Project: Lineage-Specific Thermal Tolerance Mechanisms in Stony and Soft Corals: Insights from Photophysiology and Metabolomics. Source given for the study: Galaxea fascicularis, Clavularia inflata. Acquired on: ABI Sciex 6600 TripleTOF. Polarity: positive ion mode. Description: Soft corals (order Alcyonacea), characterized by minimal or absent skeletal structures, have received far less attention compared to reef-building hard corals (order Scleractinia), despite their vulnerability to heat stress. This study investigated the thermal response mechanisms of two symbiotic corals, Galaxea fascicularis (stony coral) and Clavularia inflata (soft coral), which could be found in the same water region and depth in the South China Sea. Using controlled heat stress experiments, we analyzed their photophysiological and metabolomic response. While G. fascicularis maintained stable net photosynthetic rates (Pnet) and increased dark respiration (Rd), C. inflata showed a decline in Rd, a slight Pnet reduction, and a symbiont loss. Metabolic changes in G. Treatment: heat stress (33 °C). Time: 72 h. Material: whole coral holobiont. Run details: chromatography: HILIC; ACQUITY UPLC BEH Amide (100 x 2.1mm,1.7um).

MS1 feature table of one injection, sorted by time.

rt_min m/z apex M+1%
3.23 412.306 3.9e6 24
3.24 414.322 3.5e6 28
3.24 538.374 2.2e6 29
3.25 450.334 9.0e6 28
3.25 432.324 3.7e6 -
3.25 194.118 2.4e6 -
3.25 480.309 2.1e6 -
3.25 166.098 9.7e5 -
3.26 312.217 1.2e7 20
3.26 100.112 9.6e6 7
3.26 158.118 2.6e6 -
3.26 266.212 1.9e6 -
3.26 186.077 1.5e6 -
3.26 462.322 1.4e6 -
3.26 152.082 9.5e5 -
3.26 494.362 8.9e5 -
3.26 164.118 8.8e5 -
3.26 116.107 8.8e5 -
3.28 410.290 3.8e6 21
3.28 187.098 1.6e6 -
3.28 199.098 1.1e6 -
3.28 171.113 1.1e6 -
3.28 597.272 9.8e5 -
3.28 360.127 8.6e5 -
3.29 468.345 1.2e7 26
3.29 159.067 1.2e6 -
3.29 441.406 1.2e6 -
3.30 400.306 2.7e6 27
3.30 454.294 2.6e6 -
3.30 144.081 2.2e6 -
3.30 429.267 1.4e6 -
3.30 182.027 8.1e5 -
3.31 132.102 1.3e7 5
3.31 256.166 2.1e6 -
3.31 402.322 1.9e6 -
3.31 397.199 1.1e6 -
3.32 427.390 9.7e6 28
3.32 594.364 7.7e6 36
3.32 600.411 3.8e6 38
3.32 349.285 2.2e6 19
